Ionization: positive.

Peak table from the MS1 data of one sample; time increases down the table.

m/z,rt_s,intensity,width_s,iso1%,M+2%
159.123,459,1.4e1,4,-,-
177.126,459,1.3e1,4,-,-
236.074,459,1.0e1,4,-,-
198.165,460,1.8e1,4,-,-
121.107,460,1.8e1,5,-,-
227.129,460,3.3e1,6,-,-
135.121,460,3.3e1,5,-,-
241.896,460,1.3e1,5,-,-
109.104,460,8.1e0,5,-,-
389.172,461,1.2e1,3,-,-
268.081,461,3.0e1,7,-,-
158.011,461,9.1e0,4,-,-
107.089,461,8.9e0,10,-,-
186.960,462,3.1e1,5,-,-
112.021,462,2.7e1,4,-,-
142.965,462,1.6e1,6,-,-
162.139,462,2.1e1,3,-,-
114.975,463,9.4e0,4,-,-
297.097,463,6.1e0,5,-,-
110.020,464,2.6e1,5,-,-
102.097,464,2.3e1,3,-,-
143.967,464,1.5e1,3,-,-
171.994,464,1.1e1,3,-,-
112.519,464,8.1e0,5,-,-
239.076,465,1.3e1,4,-,-
111.984,465,2.6e1,13,-,-
169.983,465,1.6e1,9,-,-
112.965,466,1.5e1,7,-,-
201.015,466,2.6e1,5,-,-
241.883,466,1.4e1,6,-,-
159.967,466,1.1e1,5,-,-
102.031,467,8.1e0,4,-,-
137.991,467,7.8e0,3,-,-
165.997,467,5.7e0,4,-,-
140.995,468,1.3e1,5,-,-
518.160,468,7.1e0,3,-,-
303.885,469,8.3e0,3,-,-
107.074,469,7.1e0,3,-,-
126.958,469,6.3e0,5,-,-
112.019,469,4.2e1,24,-,-
102.093,470,2.4e1,5,-,-
143.961,470,1.2e1,3,-,-
617.230,471,1.2e1,3,-,-
603.367,471,1.0e1,3,-,-
130.014,472,7.1e0,2,-,-
110.524,472,6.1e0,8,-,-
155.004,473,4.4e1,15,-,-
130.968,473,3.8e1,6,-,-
182.987,473,3.7e1,9,-,-
607.321,473,1.8e1,6,-,-
299.238,473,1.4e1,3,-,-
531.303,474,4.3e1,4,-,-
639.231,474,4.3e1,6,-,-
679.250,474,1.2e1,3,-,-
487.293,474,7.1e0,4,-,-
186.965,474,3.9e1,9,-,-
201.013,474,3.0e1,8,-,-
113.020,474,1.0e1,18,-,-
100.013,474,6.1e0,5,-,-
143.965,475,1.6e1,4,-,-
565.321,475,6.1e0,3,-,-
531.298,477,2.9e1,9,-,-
100.510,477,1.7e1,10,-,-
169.982,477,1.5e1,6,-,-
182.986,478,3.0e1,6,-,-
111.521,478,1.6e1,7,-,-
102.094,479,2.6e1,10,-,-
112.972,479,8.1e0,6,-,-
301.253,479,3.5e1,3,-,-
187.969,479,8.1e0,3,-,-
110.021,480,3.0e1,31,-,-
639.243,481,2.7e1,6,-,-
505.267,481,1.2e1,3,-,-
112.967,481,8.1e0,4,-,-
607.301,482,1.3e1,9,-,-
142.961,482,9.5e0,3,-,-
114.974,482,6.1e0,3,-,-
140.955,482,7.1e0,5,-,-
201.013,483,3.9e1,22,-,-
186.966,483,3.4e1,4,-,-
112.521,483,1.1e1,4,-,-
149.958,484,7.6e0,6,-,-
258.889,485,1.4e1,3,-,-
185.993,485,1.8e1,5,-,-
117.977,486,8.4e0,4,-,-
236.942,487,7.1e0,4,-,-
102.090,487,1.9e1,5,-,-
158.001,487,8.1e0,5,-,-
102.132,488,6.1e0,4,-,-
155.006,488,4.2e1,5,-,-
101.076,488,7.1e0,7,-,-
143.963,489,1.6e1,8,-,-
185.989,489,1.4e1,7,-,-
201.017,489,3.6e1,4,13,-
114.977,490,1.1e1,5,-,-
156.996,493,1.0e1,4,-,-
158.011,493,1.4e1,6,-,-
130.969,494,4.6e1,28,-,-
169.980,494,1.4e1,5,-,-
165.985,494,7.1e0,4,-,-
102.012,494,6.1e0,7,-,-
102.133,494,5.6e0,4,-,-
111.985,494,2.1e1,10,-,-
111.523,495,1.3e1,8,-,-
127.967,495,6.1e0,5,-,-
100.019,496,8.1e0,3,-,-
155.002,497,4.3e1,13,-,-
159.968,497,1.1e1,7,-,-
102.093,498,2.5e1,18,-,-
147.966,498,8.1e0,4,-,-
159.972,498,1.7e1,5,-,-
145.930,498,7.4e0,3,-,-
186.965,499,3.4e1,4,-,-
243.891,499,7.1e0,5,-,-
111.521,500,1.5e1,11,-,-
115.969,501,1.8e1,12,-,-
147.972,502,6.6e0,4,-,-
184.986,502,1.5e1,4,-,-
113.020,502,5.4e0,3,-,-
138.974,503,7.4e0,6,-,-
101.075,503,7.1e0,4,-,-
111.986,504,2.0e1,4,-,-
169.982,504,1.7e1,6,-,-
156.982,504,9.9e0,4,-,-
184.993,505,1.7e1,12,-,-
636.201,505,7.2e0,3,-,-
112.519,506,9.1e0,7,-,-
117.966,507,7.1e0,4,-,-
115.971,507,1.5e1,3,-,-
183.994,507,6.1e0,6,-,-
126.959,508,7.1e0,3,-,-
241.892,509,1.9e1,7,-,-
111.523,509,1.6e1,5,-,-
143.964,511,1.4e1,6,-,-
147.971,511,9.1e0,6,-,-
114.971,511,9.1e0,3,-,-
195.914,512,6.8e0,3,-,-
128.959,512,4.3e1,4,-,-
115.969,512,1.7e1,4,-,-
141.004,513,1.2e1,4,-,-
112.523,513,6.8e0,5,-,-
101.010,513,6.0e0,4,-,-
114.975,513,1.2e1,4,-,-
112.961,514,1.4e1,5,-,-
110.525,514,1.2e1,4,-,-
111.988,516,2.2e1,6,-,-
275.896,516,6.1e0,5,-,-
112.516,517,9.1e0,7,-,-
171.992,517,1.2e1,7,-,-
145.966,517,9.1e0,3,-,-
113.025,517,7.5e0,5,-,-
102.095,518,3.0e1,13,-,-
115.965,518,1.6e1,6,-,-
111.981,519,2.2e1,4,-,-
155.003,520,3.8e1,5,-,-
169.986,520,1.6e1,7,-,-
111.520,520,1.8e1,8,-,-
201.012,521,3.2e1,7,-,-
100.511,521,2.4e1,14,-,-
110.022,522,3.4e1,31,-,-
100.015,522,6.9e0,6,-,-
115.968,523,1.5e1,6,-,-
114.979,523,6.6e0,3,-,-
185.991,523,1.9e1,4,-,-
171.997,524,1.5e1,8,-,-
184.982,524,1.1e1,4,-,-
145.930,524,7.1e0,8,-,-
102.092,524,2.0e1,7,-,-
145.963,524,1.1e1,3,-,-
186.960,525,4.1e1,7,-,-
182.983,525,3.4e1,8,-,-
155.000,525,3.4e1,6,-,-
112.965,525,1.5e1,12,-,-
153.981,525,7.1e0,2,-,-
117.968,526,6.1e0,4,-,-
184.998,527,1.2e1,4,-,-
126.959,527,6.1e0,4,-,-
186.964,527,3.4e1,7,-,-
112.522,527,1.1e1,7,-,-
241.892,528,1.9e1,4,-,-
155.001,528,3.9e1,9,-,-
142.961,528,1.0e1,8,-,-
110.521,529,6.1e0,6,-,-
156.996,530,1.0e1,6,-,-
114.971,531,8.9e0,6,-,-
201.012,531,3.2e1,8,-,-
139.994,531,1.9e1,4,-,-
169.983,531,1.3e1,10,-,-
158.011,532,9.1e0,8,-,-
112.518,532,8.1e0,5,-,-
153.950,533,6.1e0,4,-,-
147.965,533,5.2e0,6,-,-
184.993,533,2.4e1,10,-,-
143.966,533,1.6e1,4,-,-
111.983,534,2.3e1,7,-,-
185.993,534,1.4e1,7,-,-
102.092,534,1.4e1,4,-,-
115.966,535,2.1e1,11,-,-
100.513,535,2.3e1,6,-,-
101.511,535,8.1e0,3,-,-
